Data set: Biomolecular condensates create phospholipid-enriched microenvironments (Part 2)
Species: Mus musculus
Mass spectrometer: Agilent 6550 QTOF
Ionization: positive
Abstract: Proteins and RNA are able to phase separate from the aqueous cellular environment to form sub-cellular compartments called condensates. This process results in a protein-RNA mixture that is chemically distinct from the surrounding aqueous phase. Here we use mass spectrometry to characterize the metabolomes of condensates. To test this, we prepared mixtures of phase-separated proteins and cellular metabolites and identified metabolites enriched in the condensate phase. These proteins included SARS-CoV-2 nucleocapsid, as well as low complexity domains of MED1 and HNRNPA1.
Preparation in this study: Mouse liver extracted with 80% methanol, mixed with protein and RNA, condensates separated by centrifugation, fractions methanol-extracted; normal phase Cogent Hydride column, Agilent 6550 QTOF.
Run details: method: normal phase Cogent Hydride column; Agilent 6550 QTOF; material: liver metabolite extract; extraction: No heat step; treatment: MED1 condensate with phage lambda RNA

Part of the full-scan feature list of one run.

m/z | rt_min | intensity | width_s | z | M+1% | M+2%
307.1 | 1.81 | 8.0e6 | 14 | 1 | 12 | 2
329.1 | 1.81 | 1.1e5 | 10 | - | - | -
772.6 | 1.81 | 1.1e5 | 4 | 1 | 45 | -
59.1 | 1.81 | 8.1e4 | 29 | - | - | -
345.1 | 1.81 | 6.8e4 | 10 | - | - | -
658.5 | 1.83 | 1.5e5 | 7 | - | - | -
744.6 | 1.84 | 4.3e4 | 5 | - | - | -
331.1 | 1.86 | 4.0e5 | 133 | 1 | 12 | 9
213.1 | 1.88 | 4.0e4 | 10 | - | - | -
241.2 | 1.90 | 6.1e4 | 10 | 1 | 25 | -
269.2 | 1.90 | 6.0e4 | 10 | 1 | 30 | -
311.3 | 1.90 | 4.0e4 | 11 | - | - | -
816.6 | 1.91 | 5.6e4 | 10 | 1 | 49 | -
255.2 | 1.94 | 7.6e4 | 35 | 1 | 21 | -
227.2 | 1.94 | 6.1e4 | 69 | - | - | -
283.2 | 1.94 | 5.3e4 | 13 | - | - | -
391.3 | 1.94 | 4.5e4 | 106 | - | - | -
311.3 | 1.94 | 4.3e4 | 15 | - | - | -
195.1 | 1.94 | 3.8e4 | 19 | - | - | -
244.2 | 1.96 | 1.0e5 | 16 | 1 | 18 | -
315.3 | 1.96 | 4.2e4 | 43 | - | - | -
255.2 | 1.98 | 6.3e4 | 38 | 1 | 25 | -
313.3 | 1.99 | 7.2e4 | 43 | - | - | -
297.3 | 1.99 | 6.1e4 | 21 | - | - | -
227.2 | 1.99 | 5.7e4 | 44 | - | - | -
241.2 | 2.01 | 7.4e4 | 112 | 1 | 23 | -
297.2 | 2.01 | 5.9e4 | 47 | 1 | 25 | -
327.3 | 2.01 | 4.1e4 | 116 | - | - | -
325.3 | 2.01 | 3.8e4 | 51 | - | - | -
269.2 | 2.03 | 8.3e4 | 36 | - | - | -
241.2 | 2.03 | 6.4e4 | 43 | - | - | -
299.3 | 2.03 | 6.4e4 | 41 | - | - | -
285.2 | 2.03 | 5.5e4 | 42 | - | - | -
283.2 | 2.03 | 5.3e4 | 102 | - | - | -
702.5 | 2.03 | 5.1e4 | 21 | 1 | 37 | -
311.3 | 2.03 | 4.5e4 | 36 | - | - | -
301.2 | 2.03 | 4.0e4 | 34 | - | - | -
283.2 | 2.04 | 5.7e4 | 21 | 1 | 25 | -
313.2 | 2.04 | 4.8e4 | 109 | - | - | -
308.2 | 2.04 | 4.4e4 | 20 | 1 | 34 | -
285.2 | 2.06 | 6.4e4 | 43 | - | - | -
353.2 | 2.06 | 6.0e4 | 120 | - | - | -
271.2 | 2.06 | 5.4e4 | 47 | - | - | -
213.2 | 2.06 | 4.8e4 | 63 | - | - | -
257.2 | 2.06 | 4.8e4 | 44 | - | - | -
327.3 | 2.08 | 5.4e4 | 43 | - | - | -
271.2 | 2.08 | 5.3e4 | 113 | - | - | -
213.2 | 2.08 | 4.4e4 | 39 | - | - | -
341.3 | 2.09 | 4.9e4 | 46 | - | - | -
432.2 | 2.09 | 4.0e4 | 40 | - | - | -
415.2 | 2.11 | 8.0e4 | 43 | - | - | -
243.2 | 2.11 | 3.9e4 | 44 | - | - | -
283.3 | 2.13 | 5.1e4 | 99 | - | - | -
299.2 | 2.16 | 4.5e4 | 39 | - | - | -
244.2 | 2.19 | 1.3e5 | 13 | - | - | -
114.1 | 2.21 | 6.8e4 | 18 | - | - | -
146.1 | 2.23 | 6.4e4 | 14 | - | - | -
218.1 | 2.24 | 5.0e4 | 18 | - | - | -
113.0 | 2.27 | 3.9e4 | 14 | - | - | -
201.1 | 2.31 | 1.1e5 | 110 | - | - | -
244.2 | 2.33 | 1.5e5 | 10 | - | - | -
212.2 | 2.37 | 4.1e4 | 27 | - | - | -
250.1 | 2.39 | 1.1e6 | 24 | 1 | 12 | -
609.1 | 2.39 | 5.2e4 | 101 | - | - | -
158.1 | 2.39 | 4.7e4 | 12 | - | - | -
230.2 | 2.39 | 4.4e4 | 51 | - | - | -
89.1 | 2.49 | 1.8e5 | 45 | - | - | -
901.2 | 2.51 | 5.9e4 | 110 | 1 | 35 | -
537.3 | 2.57 | 8.6e4 | 19 | 1 | 38 | -
123.1 | 2.64 | 1.1e7 | 18 | 1 | 6 | -
373.0 | 2.64 | 1.4e5 | 15 | - | - | -
759.4 | 2.64 | 4.3e4 | 18 | 1 | 45 | -
213.2 | 2.69 | 4.7e4 | 9 | - | - | -
144.1 | 2.74 | 4.4e4 | 17 | - | - | -
298.1 | 2.75 | 2.2e5 | 27 | - | - | -
255.2 | 2.79 | 7.0e4 | 68 | - | - | -
213.2 | 2.80 | 4.6e4 | 11 | - | - | -
227.2 | 2.84 | 5.7e4 | 62 | - | - | -
299.3 | 2.84 | 5.5e4 | 80 | - | - | -
121.1 | 2.84 | 3.8e4 | 98 | - | - | -
158.1 | 2.90 | 1.6e5 | 13 | - | - | -
176.1 | 2.92 | 2.2e5 | 12 | 1 | 11 | -
227.2 | 2.95 | 5.3e4 | 56 | - | - | -
192.1 | 2.99 | 3.9e4 | 14 | - | - | -
174.1 | 3.02 | 5.1e4 | 20 | - | - | -
638.1 | 3.05 | 6.1e4 | 114 | - | - | -
195.1 | 3.09 | 1.6e5 | 16 | 1 | 10 | -
61.0 | 3.12 | 2.7e5 | 20 | - | - | -
930.2 | 3.17 | 8.5e4 | 85 | 1 | 39 | -
266.1 | 3.32 | 4.2e4 | 15 | - | - | -
139.1 | 3.33 | 4.4e4 | 20 | - | - | -
89.1 | 3.40 | 1.7e5 | 67 | - | - | -
285.2 | 3.47 | 4.3e4 | 28 | - | - | -
153.0 | 3.53 | 4.8e4 | 20 | - | - | -
250.1 | 3.70 | 6.9e4 | 18 | - | - | -
137.0 | 3.71 | 1.7e6 | 23 | 1 | 6 | -
269.1 | 3.73 | 3.7e5 | 24 | 1 | 13 | -
239.2 | 3.73 | 1.5e5 | 18 | - | - | -
256.2 | 3.73 | 4.6e4 | 17 | - | - | -
245.1 | 3.73 | 4.2e4 | 12 | - | - | -
537.2 | 3.75 | 2.0e5 | 17 | 1 | 24 | -
906.2 | 3.75 | 4.2e4 | 20 | - | - | -
189.1 | 3.85 | 1.6e5 | 125 | - | - | -
346.1 | 3.96 | 2.1e5 | 22 | 1 | 15 | -
268.1 | 3.98 | 2.3e5 | 17 | - | - | -
192.1 | 3.98 | 2.1e5 | 22 | - | - | -
153.1 | 4.09 | 9.3e4 | 16 | - | - | -
293.1 | 4.11 | 2.3e7 | 420 | 1 | 19 | 3
160.1 | 4.11 | 3.4e5 | 286 | 1 | 8 | -
346.0 | 4.11 | 1.3e5 | 35 | - | - | -
251.0 | 4.13 | 9.1e4 | 24 | - | - | -
317.1 | 4.13 | 8.0e4 | 38 | - | - | -
132.1 | 4.18 | 1.4e5 | 287 | - | - | -
235.1 | 4.41 | 1.5e5 | 152 | - | - | -
283.2 | 4.46 | 4.5e4 | 19 | - | - | -
300.2 | 4.47 | 7.1e4 | 21 | - | - | -
284.1 | 4.56 | 5.1e4 | 27 | - | - | -
638.1 | 4.69 | 4.6e4 | 51 | - | - | -
227.2 | 4.76 | 5.5e4 | 27 | - | - | -
415.2 | 4.79 | 3.8e4 | 76 | - | - | -
930.2 | 4.91 | 7.0e4 | 39 | - | - | -
901.2 | 4.91 | 4.1e4 | 37 | - | - | -
332.1 | 4.92 | 4.3e4 | 114 | - | - | -
288.1 | 5.27 | 8.8e5 | 16 | 1 | 10 | 5
270.1 | 5.27 | 7.7e4 | 16 | - | - | -
867.2 | 5.29 | 2.6e5 | 16 | 1 | 31 | 16
575.1 | 5.29 | 2.0e5 | 13 | 1 | 19 | 13
1154.3 | 5.29 | 8.0e4 | 13 | 1 | 43 | -
344.2 | 5.33 | 1.0e5 | 19 | - | - | -
136.1 | 5.37 | 2.4e5 | 15 | - | - | -
930.2 | 5.50 | 5.5e4 | 68 | - | - | -
265.1 | 5.68 | 5.3e4 | 12 | - | - | -
59.1 | 5.93 | 5.4e4 | 95 | - | - | -
388.3 | 5.96 | 9.2e4 | 15 | - | - | -
129.1 | 6.28 | 6.2e4 | 137 | - | - | -
159.1 | 6.38 | 1.3e5 | 142 | - | - | -
173.1 | 6.38 | 5.3e4 | 154 | - | - | -
460.1 | 6.43 | 4.3e4 | 8 | - | - | -
432.3 | 6.51 | 6.0e4 | 13 | - | - | -
126.0 | 6.67 | 1.4e6 | 12 | 1 | 3 | 5
668.1 | 6.67 | 3.8e5 | 12 | 1 | 22 | 16
251.0 | 6.67 | 1.3e5 | 9 | - | - | -
1085.2 | 6.67 | 1.1e5 | 14 | 1 | 36 | 28
1210.3 | 6.67 | 8.3e4 | 12 | 1 | 40 | -
793.2 | 6.67 | 5.2e4 | 9 | - | - | -
1335.3 | 6.67 | 3.9e4 | 8 | - | - | -
960.2 | 6.72 | 1.1e5 | 17 | 1 | 35 | 23
835.2 | 6.77 | 1.7e5 | 21 | 1 | 28 | -
143.1 | 6.92 | 1.7e5 | 146 | - | - | -
476.3 | 7.01 | 4.4e4 | 10 | - | - | -
284.1 | 7.09 | 2.0e5 | 20 | - | - | -
580.2 | 7.47 | 6.7e4 | 27 | - | - | -
921.2 | 7.54 | 2.0e5 | 9 | 1 | 34 | -
317.1 | 7.54 | 8.3e4 | 10 | - | - | -
901.2 | 7.54 | 7.3e4 | 15 | - | - | -
609.1 | 7.54 | 6.1e4 | 10 | - | - | -
247.1 | 7.87 | 1.3e5 | 109 | - | - | -
233.1 | 7.87 | 7.4e4 | 99 | - | - | -
188.1 | 8.00 | 4.9e4 | 9 | - | - | -
205.1 | 8.00 | 4.1e4 | 4 | - | - | -
189.1 | 8.05 | 3.4e5 | 158 | - | - | -
900.2 | 8.05 | 1.2e5 | 20 | 1 | 31 | -
351.2 | 8.06 | 4.9e4 | 145 | - | - | -
859.2 | 8.18 | 5.2e4 | 25 | - | - | -
166.1 | 8.21 | 4.3e5 | 8 | 1 | 12 | -
120.1 | 8.21 | 1.4e5 | 7 | - | - | -
405.0 | 8.23 | 4.8e4 | 27 | - | - | -
187.1 | 8.31 | 2.2e5 | 172 | - | - | -
182.1 | 8.33 | 2.5e5 | 9 | - | - | -
165.1 | 8.33 | 4.3e4 | 7 | - | - | -
136.1 | 8.35 | 4.1e4 | 5 | - | - | -
574.1 | 8.40 | 2.6e5 | 13 | 1 | 19 | -
342.1 | 8.48 | 5.7e4 | 21 | - | - | -
176.1 | 8.49 | 2.9e5 | 12 | - | - | -
190.1 | 8.49 | 1.8e5 | 12 | - | - | -
130.0 | 8.49 | 5.6e4 | 13 | - | - | -
102.1 | 8.49 | 5.4e4 | 14 | - | - | -
194.1 | 8.51 | 8.6e5 | 11 | 1 | 8 | -
284.1 | 8.51 | 1.6e5 | 11 | - | - | -
294.2 | 8.53 | 2.4e5 | 19 | - | - | -
350.1 | 8.54 | 1.2e5 | 8 | - | - | -
276.1 | 8.54 | 4.9e4 | 27 | - | - | -
666.1 | 8.56 | 1.7e5 | 19 | 1 | 28 | -
321.1 | 8.56 | 8.2e4 | 29 | - | - | -
150.1 | 8.59 | 2.8e5 | 9 | - | - | -
133.0 | 8.59 | 5.4e4 | 9 | - | - | -
132.1 | 8.61 | 1.9e6 | 6 | 1 | 6 | -
187.1 | 8.71 | 1.7e5 | 57 | - | - | -
235.1 | 8.73 | 2.5e5 | 64 | 1 | 10 | -
315.1 | 8.76 | 4.6e5 | 47 | 1 | 12 | -
331.1 | 8.79 | 4.5e5 | 47 | 1 | 12 | 9
274.1 | 8.79 | 1.3e5 | 10 | - | - | -
131.1 | 8.79 | 9.4e4 | 52 | - | - | -
371.3 | 8.81 | 6.6e4 | 9 | 1 | 25 | -
132.1 | 8.83 | 1.9e6 | 8 | 1 | 6 | -
86.1 | 8.83 | 5.0e5 | 8 | 1 | 7 | -
322.1 | 8.83 | 4.1e4 | 8 | - | - | -
192.1 | 8.83 | 4.1e4 | 10 | - | - | -
832.6 | 8.84 | 9.9e4 | 9 | 1 | 52 | -
834.6 | 8.84 | 8.4e4 | 10 | 1 | 51 | -
